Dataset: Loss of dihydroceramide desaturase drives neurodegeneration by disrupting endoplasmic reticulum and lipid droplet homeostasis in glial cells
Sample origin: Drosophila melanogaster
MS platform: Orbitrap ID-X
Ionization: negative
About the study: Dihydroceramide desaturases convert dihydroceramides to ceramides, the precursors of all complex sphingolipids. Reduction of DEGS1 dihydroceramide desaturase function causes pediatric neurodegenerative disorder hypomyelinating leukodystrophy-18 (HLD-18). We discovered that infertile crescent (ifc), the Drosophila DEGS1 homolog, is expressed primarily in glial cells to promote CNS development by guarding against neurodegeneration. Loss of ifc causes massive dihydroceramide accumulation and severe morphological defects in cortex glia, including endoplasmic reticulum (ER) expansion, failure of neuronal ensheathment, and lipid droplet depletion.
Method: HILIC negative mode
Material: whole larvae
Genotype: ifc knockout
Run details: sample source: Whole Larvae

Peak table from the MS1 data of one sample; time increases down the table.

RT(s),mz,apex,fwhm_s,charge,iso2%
208,156.041,2.0e4,25,-,-
208,121.051,2.0e4,10,-,-
208,164.068,1.2e4,4,-,-
209,157.052,2.9e4,4,1,-
209,122.036,1.4e4,61,-,-
210,178.051,1.5e5,4,-,-
210,91.030,3.5e4,3,-,-
210,157.027,1.6e4,10,-,-
210,130.041,2.3e4,8,1,-
210,225.024,2.0e4,10,-,-
211,92.928,4.4e4,4,-,-
211,141.031,3.0e4,34,-,-
212,108.020,2.5e4,11,-,-
213,228.994,1.7e5,27,-,-
213,157.052,3.0e4,5,-,-
213,94.925,3.1e4,23,-,-
214,92.928,4.5e4,3,-,-
214,99.009,3.7e4,6,-,-
214,198.954,1.7e4,45,-,-
214,196.065,1.7e4,3,-,-
215,130.041,2.0e4,4,1,-
216,92.928,4.1e4,8,-,-
216,72.943,1.2e4,11,-,-
216,199.038,9.3e4,7,-,-
216,305.018,4.3e4,21,1,-
216,201.035,2.8e4,10,-,-
216,152.048,2.0e4,8,-,-
217,366.083,4.9e4,5,-,-
217,196.065,2.1e4,7,-,-
217,169.098,1.7e4,42,-,-
217,487.649,1.3e4,2,-,-
217,70.946,1.6e4,10,-,-
218,864.989,1.5e4,6,-,-
218,840.338,1.7e4,6,-,-
218,863.988,1.4e4,5,3,-
219,134.074,1.8e4,5,-,-
219,215.067,1.4e4,10,-,-
219,267.099,1.2e4,6,-,-
219,98.967,9.6e4,25,-,-
219,208.986,8.7e4,42,-,-
